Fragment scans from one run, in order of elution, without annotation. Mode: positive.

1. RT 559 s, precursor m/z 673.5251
135.1155/3; 147.1157/2; 161.1324/3; 163.1455/3; 175.1490/2; 203.1796/3; 207.2106/2; 219.2083/2; 229.1896/2; 233.2244/2; 243.2167/3; 257.2254/5; 259.2415/4; 287.2732/3; 303.2316/8; 304.2356/4; 358.3395/7; 367.3335/11; 369.3505/100; 370.3531/15; 371.3584/11; 614.1869/6; 621.3094/2; 636.6066/3; 638.6145/48; 639.6169/6; 640.6246/5; 671.5765/71

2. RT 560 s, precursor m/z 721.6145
335.2220/1; 360.3524/12; 361.3560/12; 369.3511/15; 370.3554/17; 639.5829/1; 640.6317/2; 641.6329/100; 686.5631/1; 704.5732/2

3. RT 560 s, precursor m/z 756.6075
184.0727/5; 337.2395/2; 343.2246/1; 355.2530/17; 365.1387/1; 369.3509/5; 370.3596/3; 373.2628/9; 397.3046/2; 415.3023/1; 416.3097/1; 429.3672/1; 633.5677/2; 641.6290/3; 685.6168/1; 696.5854/26; 697.5852/1; 714.5925/2; 721.5923/4; 745.5574/5; 745.5829/1; 745.6252/15; 745.7014/1; 745.7405/8; 746.5803/1; 746.6126/1; 746.6423/2; 756.6090/100

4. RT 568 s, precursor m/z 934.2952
239.0950/3; 299.0624/3; 300.0611/1; 355.0697/6; 356.0716/3; 359.0295/3; 360.0307/3; 373.0786/1; 429.0875/10; 430.0877/8; 504.1094/1; 575.4997/2; 890.2361/2; 898.7707/1; 904.3740/1; 906.2616/2; 907.2615/100; 907.7226/2; 907.7755/2; 934.2919/21

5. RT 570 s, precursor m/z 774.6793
88.1126/15; 184.0725/2; 369.3497/1; 711.6292/1; 745.6254/20; 756.5570/2; 774.6726/100

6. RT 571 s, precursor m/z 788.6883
102.1282/8; 184.0725/54; 185.0763/4; 186.0765/1; 489.3927/9; 491.4094/14; 517.4244/2; 547.4717/1; 573.4886/3; 575.5042/5; 599.4984/2; 601.5194/23; 756.5560/2; 771.6541/3; 774.6738/33; 786.0834/1; 788.6767/100

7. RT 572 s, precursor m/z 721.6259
59.0625/10; 273.2569/1; 295.2234/1; 341.2066/1; 369.3509/7; 370.3556/1; 451.2200/2; 495.2686/1; 580.5427/3; 634.5321/1; 663.4251/1; 663.5740/1; 673.5990/1; 685.5497/11; 685.6024/1; 708.4190/1; 708.6249/14; 709.5512/1; 721.6232/100

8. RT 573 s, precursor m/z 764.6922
102.1280/13; 184.0736/4; 369.3508/3; 370.3603/1; 449.2805/1; 451.2227/1; 465.3941/3; 467.4126/1; 493.4255/9; 519.4343/1; 519.4565/2; 521.4589/3; 547.4602/2; 547.4812/2; 575.4993/6; 579.5343/11; 580.5403/3; 616.1745/4; 617.1779/11; 618.1771/2; 623.4971/1; 685.5408/2; 708.6194/2; 721.4792/19; 721.5533/3; 721.6232/100; 747.6017/2; 764.6868/70

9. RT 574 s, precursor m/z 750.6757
88.1124/6; 341.2081/10; 369.3546/1; 707.3026/1; 709.5500/100; 709.6200/3; 750.6717/32

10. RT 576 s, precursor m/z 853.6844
59.0624/7; 184.0728/6; 337.2757/3; 543.4388/12; 545.4501/5; 547.4655/2; 569.4554/2; 571.4758/3; 597.4832/2; 597.5005/2; 599.5059/23; 763.4916/2; 782.5583/2; 782.5797/3; 793.6167/3; 804.5604/2; 806.5698/2; 817.6090/46; 817.6848/2; 822.5540/3; 823.6782/7; 835.7875/2; 838.0157/2; 840.5120/3; 840.5555/3; 840.5892/8; 840.7028/100; 853.6846/93

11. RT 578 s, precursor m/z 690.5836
135.1168/2; 147.1143/2; 149.1342/1; 175.1514/1; 177.0893/3; 184.0739/2; 189.1662/4; 191.1812/3; 203.1056/2; 219.1375/1; 247.2426/5; 303.2341/2; 319.2204/4; 320.2315/4; 321.2437/7; 322.2464/5; 369.3514/38; 370.3543/20; 413.3045/3; 453.3406/2; 478.3878/100; 487.3698/2; 575.5270/2; 592.5828/1; 632.1709/2; 673.4944/7; 673.5548/7; 690.5868/70

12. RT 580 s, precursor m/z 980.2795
149.0442/1; 221.0843/2; 225.0425/1; 239.0949/2; 281.0515/5; 285.0093/1; 291.2325/1; 295.1036/2; 299.0623/8; 341.0184/2; 355.0707/12; 359.0288/4; 369.1217/1; 415.0377/3; 429.0896/18; 489.0560/1; 503.1083/15; 655.4936/1; 725.1638/1; 921.7463/1; 963.2532/3; 963.7303/8; 977.1328/1; 980.2767/100

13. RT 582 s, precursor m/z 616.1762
149.0231/1; 189.0151/2; 216.9899/2; 219.0544/2; 279.0985/4; 279.1087/2; 301.1402/10; 396.3011/3; 413.2674/100; 557.1690/3; 616.1776/81

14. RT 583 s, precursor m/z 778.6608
184.0722/24; 221.0479/1; 239.0603/2; 255.0510/2; 271.0494/3; 479.3015/2; 481.4379/1; 491.3390/6; 496.3374/2; 507.4372/1; 519.4384/2; 579.5325/2; 616.1716/1; 617.1802/2; 730.6074/2; 743.6227/17; 758.5678/36; 759.2017/1; 759.5596/1; 760.5839/100; 761.5204/2; 761.6368/5; 778.6642/25

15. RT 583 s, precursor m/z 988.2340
184.0714/3; 219.1726/2; 491.4136/4; 493.4265/2; 493.4395/3; 493.4620/3; 517.4202/4; 563.4096/2; 575.5035/8; 601.5180/3; 603.5266/2; 723.4888/2; 743.6055/2; 758.5555/4; 758.5847/3; 760.5829/2; 772.5529/2; 782.5746/22; 790.5480/2; 790.6180/9; 790.6917/33; 845.4816/2; 845.5057/5; 845.6047/3; 845.6624/100; 846.3109/3; 863.5543/2; 988.2450/33

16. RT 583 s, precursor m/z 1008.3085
491.4007/2; 493.4237/2; 625.4998/2; 760.5868/5; 782.5695/16; 790.6235/9; 790.6855/13; 822.6945/2; 845.6068/2; 845.6596/37; 845.7379/12; 923.5652/5; 963.7296/4; 963.7658/2; 987.7247/13; 987.7886/2; 987.8492/6; 988.2356/45; 988.2936/3; 988.6614/3; 988.6983/4; 988.7274/4; 988.7551/5; 988.8122/11; 988.8635/4; 988.9061/3; 990.8666/2; 1008.3121/100

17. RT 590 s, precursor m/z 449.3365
59.0627/36; 165.0948/6; 189.1265/2; 203.1249/3; 205.1192/3; 307.3003/4; 315.0105/4; 401.3465/8; 417.3714/8; 428.0089/4; 428.3652/15; 429.2902/2; 429.3723/100; 445.2438/9; 445.3662/25; 445.4128/9; 449.3402/26

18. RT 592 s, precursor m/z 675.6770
121.0279/2; 149.0230/100; 167.0332/8; 209.0806/1; 279.1580/7; 321.3165/2; 338.3417/13; 360.3551/4; 383.3281/2; 391.2833/20; 616.1755/31; 630.6008/1; 640.6310/9; 658.6529/33

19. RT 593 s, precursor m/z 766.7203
184.0734/20; 369.3530/8; 467.4098/14; 493.4267/16; 495.4423/6; 496.3370/1; 521.4567/7; 523.4747/2; 549.4911/4; 577.5240/11; 616.1730/3; 706.6122/5; 758.2236/2; 758.4269/1; 758.5701/100; 758.6308/1

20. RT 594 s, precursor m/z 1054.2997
149.0450/1; 207.0325/1; 221.0849/4; 225.0432/1; 239.0960/3; 267.0002/1; 281.0526/5; 285.0105/1; 295.1043/2; 299.0635/7; 341.0193/2; 355.0718/23; 359.0297/3; 369.1227/2; 373.0808/1; 415.0383/3; 429.0908/14; 489.0567/1; 503.1097/12; 577.1280/4; 799.1836/1; 918.7548/1; 1021.2400/1; 1037.2743/5; 1050.9103/1; 1054.2972/100

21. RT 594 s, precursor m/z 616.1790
102.1262/1; 301.1342/6; 413.2433/3; 413.2703/62; 478.3891/100; 557.1642/21; 616.1756/81

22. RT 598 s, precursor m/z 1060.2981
239.0930/1; 299.0597/2; 355.0682/1; 357.0635/2; 358.0665/1; 359.0711/1; 431.0815/2; 433.0909/1; 505.1015/1; 506.1016/1; 599.5060/1; 623.4991/4; 645.4774/1; 669.4811/3; 927.7294/1; 944.7689/4; 973.7227/100; 973.8000/74; 974.7255/1; 1060.2909/47

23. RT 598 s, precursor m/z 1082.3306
184.0715/1; 241.0974/2; 299.0623/3; 300.0605/1; 301.0612/2; 355.0732/2; 356.0721/1; 357.0653/3; 358.0728/2; 432.0818/3; 503.1177/2; 506.1086/3; 507.1107/3; 623.5112/3; 899.7194/2; 944.7722/4; 973.7292/37; 973.8016/35; 1043.2612/3; 1059.3073/3; 1059.8569/2; 1059.8855/5; 1060.2915/100; 1060.7502/1; 1060.8118/7; 1060.8911/6; 1061.2783/1; 1082.3282/42

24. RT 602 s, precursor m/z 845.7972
263.2379/3; 545.4553/7; 546.4601/12; 547.4725/53; 548.4772/100; 549.4870/15; 550.4927/22; 571.4722/11; 572.4769/23; 573.4886/39; 574.4927/85; 575.5023/12; 576.5070/22; 599.5048/17; 600.5081/49; 601.5200/5; 602.5226/9; 810.7054/5; 828.7160/46

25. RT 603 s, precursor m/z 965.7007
88.1125/2; 203.1782/2; 269.2263/2; 287.2370/1; 311.2591/2; 337.2710/4; 338.2774/2; 361.2813/1; 597.4865/3; 598.4908/5; 599.5062/3; 600.5043/4; 623.5066/16; 624.5070/36; 625.5173/2; 626.5272/4; 646.4893/1; 647.5067/2; 648.5033/3; 674.5226/2; 844.6774/1; 910.7457/2; 925.7310/7; 928.7427/9; 944.7615/1; 945.7725/100; 946.7934/1; 965.6994/10

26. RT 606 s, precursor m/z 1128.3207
207.0323/1; 221.0847/4; 225.0430/1; 239.0952/3; 281.0522/4; 285.0107/1; 295.1047/3; 299.0631/5; 341.0190/2; 355.0712/20; 356.0717/1; 359.0296/3; 369.1228/2; 373.0812/1; 415.0375/2; 429.0898/24; 430.0915/1; 489.0561/1; 503.1089/9; 577.1283/3; 651.1459/2; 873.2040/1; 994.7775/1; 1095.2601/1; 1111.2916/7; 1112.2878/1; 1124.6937/2; 1128.3143/100

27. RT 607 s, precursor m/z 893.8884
311.2331/4; 313.2764/8; 495.4367/13; 521.4560/34; 523.4745/22; 533.4504/11; 535.4705/28; 537.4850/9; 547.4769/12; 549.4871/62; 559.4688/19; 559.4928/5; 561.4917/30; 573.4905/29; 575.5035/38; 577.5204/17; 587.5026/9; 601.5178/5; 621.4841/14; 625.5149/5; 794.7246/79; 815.7001/4; 832.5860/13; 832.7375/100; 833.2365/4; 846.6780/6; 859.7084/6; 877.7435/6

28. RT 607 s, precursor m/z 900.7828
521.4581/2; 535.4689/1; 549.4875/5; 559.4680/1; 561.4924/1; 573.4854/2; 575.5023/2; 577.5175/1; 599.5066/3; 600.5081/5; 601.5101/9; 602.5158/11; 603.5204/9; 604.5284/1; 621.4882/4; 623.5084/1; 625.5128/1; 794.7201/3; 832.5856/1; 832.7387/5; 865.7538/1; 877.7322/2; 882.7552/1; 883.7570/10; 893.6938/4; 894.7551/15; 897.8978/1; 900.7858/100

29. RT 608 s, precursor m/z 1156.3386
269.2284/1; 389.3035/2; 647.5084/3; 649.5189/9; 651.5346/6; 673.5159/1; 675.5359/12; 699.5377/2; 924.7981/1; 925.7299/1; 963.7347/2; 975.7440/13; 975.8232/1; 979.7801/5; 980.7746/1; 980.8615/5; 981.2767/1; 993.5932/1; 996.8007/100; 1156.3484/90

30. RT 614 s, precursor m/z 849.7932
238.2233/4; 263.2399/4; 313.2763/3; 547.4814/5; 548.4775/21; 549.4839/35; 550.4843/62; 551.4965/65; 552.4975/45; 573.4882/7; 574.4943/39; 575.4985/69; 576.5006/100; 577.5134/75; 578.5147/62; 580.5293/5; 602.5264/6; 603.5281/20; 604.5334/21; 762.5916/4; 814.7197/5; 814.7563/4; 831.7258/5; 832.7392/18; 847.0471/5

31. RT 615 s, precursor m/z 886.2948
549.4877/2; 550.4869/1; 551.4929/2; 552.5005/1; 571.4770/1; 574.4946/2; 575.5008/4; 576.5090/4; 577.5110/2; 578.5165/2; 580.8311/1; 581.8370/14; 582.8393/2; 595.4694/1; 597.4830/2; 603.5248/1; 613.8907/7; 849.0013/2; 849.7676/14; 851.7125/100; 886.3008/25

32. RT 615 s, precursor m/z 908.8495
263.2372/3; 264.2673/1; 265.2526/2; 337.2734/2; 339.2879/1; 576.5122/2; 577.5088/1; 586.5925/1; 599.5030/58; 601.5186/100; 603.5363/2; 627.5298/1; 863.7484/2; 881.7573/13; 890.8286/7; 898.7871/5; 908.8438/2

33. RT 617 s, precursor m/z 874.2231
261.2216/1; 263.2372/3; 264.2414/1; 313.2743/1; 337.2752/1; 573.4893/8; 574.4929/18; 575.5048/47; 576.5090/100; 577.5136/22; 578.5229/9; 579.5263/2; 599.5052/22; 600.5093/57; 601.5154/17; 602.5237/16; 603.5270/4; 838.7396/2; 856.7500/24; 857.7518/10; 870.9760/1

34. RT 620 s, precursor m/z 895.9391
245.2258/1; 263.2375/2; 265.2554/2; 313.2722/1; 337.2812/1; 339.2913/2; 547.4794/2; 549.4894/2; 551.5020/4; 561.4872/76; 563.5036/93; 573.4919/6; 575.5012/76; 576.5244/1; 577.5177/7; 587.5031/54; 589.5197/24; 599.4993/1; 601.5187/59; 603.5323/4; 615.5427/1; 623.5128/2; 808.5884/3; 825.7372/2; 843.7495/11; 860.7719/100; 860.8329/2; 878.7287/1

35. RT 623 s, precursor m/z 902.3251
237.2210/2; 239.2358/3; 265.2534/5; 313.2756/2; 339.2892/2; 549.4872/97; 551.5027/13; 575.5029/100; 577.5182/87; 578.5230/13; 579.5261/22; 580.5282/15; 581.5305/4; 596.8561/3; 597.8644/33; 598.8732/3; 600.5062/2; 601.5120/5; 602.5194/6; 603.5337/30; 604.5308/3; 613.8944/17; 627.5284/6; 628.5312/6; 848.7665/4; 884.7729/8; 885.7762/4; 902.3273/51

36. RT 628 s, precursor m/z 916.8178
601.5188/11; 603.5351/7; 610.8753/1; 611.8823/21; 612.8884/100; 613.8955/54; 614.8981/4; 916.8231/7

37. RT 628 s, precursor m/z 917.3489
611.8822/9; 612.8874/100; 613.8947/63; 614.8988/5; 914.4111/1; 917.3477/96

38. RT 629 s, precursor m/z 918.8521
611.8828/2; 612.8884/14; 613.8946/100; 614.8992/61; 615.9016/3; 917.3469/2; 918.8517/4

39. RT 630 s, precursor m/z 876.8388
263.2376/2; 264.2407/2; 265.2498/2; 369.3526/8; 575.5040/21; 576.5085/76; 577.5127/100; 578.5236/58; 579.5267/62; 601.5202/17; 602.5243/70; 603.5282/87; 604.5386/9; 605.5419/10; 841.7549/3; 859.7675/18; 873.9924/3

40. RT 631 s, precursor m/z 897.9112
239.2376/2; 240.2365/1; 263.2367/2; 265.2557/2; 266.2555/2; 313.2738/1; 339.2887/2; 551.5043/6; 552.5071/1; 575.5056/24; 576.5088/71; 577.5124/100; 578.5239/58; 579.5261/62; 599.5078/4; 600.5103/4; 601.5186/17; 602.5258/64; 603.5284/79; 604.5355/8; 605.5451/11; 625.5175/4; 810.6047/3; 841.7555/3; 859.7658/10; 876.7900/71; 880.7388/1; 881.7662/2

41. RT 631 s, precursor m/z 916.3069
610.8739/8; 611.8822/100; 612.8887/90; 613.8937/32; 614.8950/3; 898.7900/1

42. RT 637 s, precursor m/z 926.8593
203.1793/3; 265.2528/3; 271.2417/3; 287.2377/3; 289.2534/5; 297.2575/4; 313.2746/4; 315.2688/8; 339.2903/12; 575.5039/5; 577.5213/81; 589.5200/3; 599.5035/3; 601.5208/7; 603.5369/90; 605.5517/30; 625.5200/10; 627.5372/100; 629.5517/9; 653.5527/67; 888.8032/7; 891.7817/8; 909.7943/65; 923.8511/5

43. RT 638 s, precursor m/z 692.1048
135.1163/2; 147.1172/3; 148.1203/1; 149.1319/1; 161.1325/3; 162.1358/1; 175.1479/2; 203.1801/1; 215.1801/1; 233.2267/1; 243.2112/2; 244.2144/1; 259.2421/1; 287.2741/1; 288.2778/1; 369.3539/68; 370.3572/100; 371.3607/21; 673.5942/3; 674.5974/1

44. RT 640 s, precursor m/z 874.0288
147.1183/1; 161.1304/1; 175.1464/1; 189.1620/1; 203.1794/1; 215.1768/1; 243.2081/1; 247.2420/1; 257.2259/1; 261.2565/1; 273.2620/2; 285.2598/2; 381.3514/6; 383.3677/100; 574.4983/1; 575.5007/12; 576.5106/12; 577.5202/10; 599.5009/2; 600.5091/5; 601.5165/5; 601.5383/2; 602.5208/1; 603.5419/2; 728.6431/24; 856.7379/1

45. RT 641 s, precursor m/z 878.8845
265.2526/2; 266.2561/1; 575.5048/2; 576.5077/4; 577.5198/40; 578.5234/99; 579.5259/100; 580.5378/4; 581.5413/3; 603.5363/19; 604.5401/61; 605.5433/73; 606.5506/2; 607.5581/1; 861.7844/5; 875.9886/2

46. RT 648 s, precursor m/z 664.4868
161.1314/1; 215.1780/1; 243.2077/1; 249.1817/1; 287.2713/1; 293.2456/1; 319.2624/2; 333.2749/2; 347.2948/2; 361.3127/10; 369.3515/25; 373.3091/6; 387.3244/2; 401.3558/1; 441.3619/1; 496.2553/1; 496.2778/1; 537.4521/1; 552.3167/1; 562.4053/3; 563.4024/1; 608.4000/1; 631.5865/2; 647.5389/3; 649.4530/1; 649.5914/100

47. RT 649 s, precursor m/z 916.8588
263.2354/2; 265.2517/2; 575.5023/6; 577.5173/5; 589.5195/11; 591.5350/14; 593.5499/3; 601.5193/37; 603.5339/42; 605.5527/2; 615.5361/7; 617.5507/100; 619.5648/46; 629.5506/7; 631.5656/7; 643.5668/7; 645.5820/2; 881.7964/2; 890.8175/22; 898.8976/3; 899.8058/9; 913.8969/2

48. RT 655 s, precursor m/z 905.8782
253.2515/2; 265.2528/2; 575.5041/10; 576.5078/17; 577.5204/14; 578.5239/26; 579.5328/53; 580.5374/2; 603.5364/26; 604.5399/56; 605.5520/50; 606.5549/100; 607.5673/9; 608.5700/18; 631.5674/18; 632.5714/45; 633.5811/1; 634.5856/3; 888.8096/6; 902.9357/3

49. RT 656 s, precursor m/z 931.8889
265.2524/2; 575.5032/5; 576.5074/7; 577.5189/2; 578.5249/2; 601.5196/19; 602.5244/30; 603.5360/26; 604.5396/41; 605.5516/3; 606.5540/5; 629.5509/6; 630.5543/12; 631.5675/58; 632.5711/100; 633.5828/22; 634.5869/38; 657.5821/6; 658.5859/11; 660.5992/2; 896.8180/2; 914.8272/13; 928.8641/2

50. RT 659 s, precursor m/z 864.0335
147.1164/2; 161.1331/2; 175.1467/1; 233.2254/2; 243.2117/2; 257.2238/2; 259.2451/1; 273.2563/2; 287.2717/2; 313.2876/2; 369.3518/99; 562.5291/2; 563.5406/50; 564.5436/100; 565.5533/7; 566.5598/10; 576.5065/2; 577.5107/1; 578.5182/3; 589.5540/7; 590.5581/21; 591.5629/2; 592.5750/3; 603.5323/5; 604.5404/13; 673.5922/3; 690.6212/17; 846.7994/13

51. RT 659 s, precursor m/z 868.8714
564.5413/2; 579.5364/24; 580.5402/90; 581.5428/100

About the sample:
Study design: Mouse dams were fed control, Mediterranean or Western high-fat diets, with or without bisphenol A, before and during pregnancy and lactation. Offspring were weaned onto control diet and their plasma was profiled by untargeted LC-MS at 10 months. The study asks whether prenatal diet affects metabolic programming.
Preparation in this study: Plasma from 10-month-old offspring analysed by untargeted QTOF LC-MS; pooled plasma, experiment pool and lipid standard runs included.
Run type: pooled QC
Study: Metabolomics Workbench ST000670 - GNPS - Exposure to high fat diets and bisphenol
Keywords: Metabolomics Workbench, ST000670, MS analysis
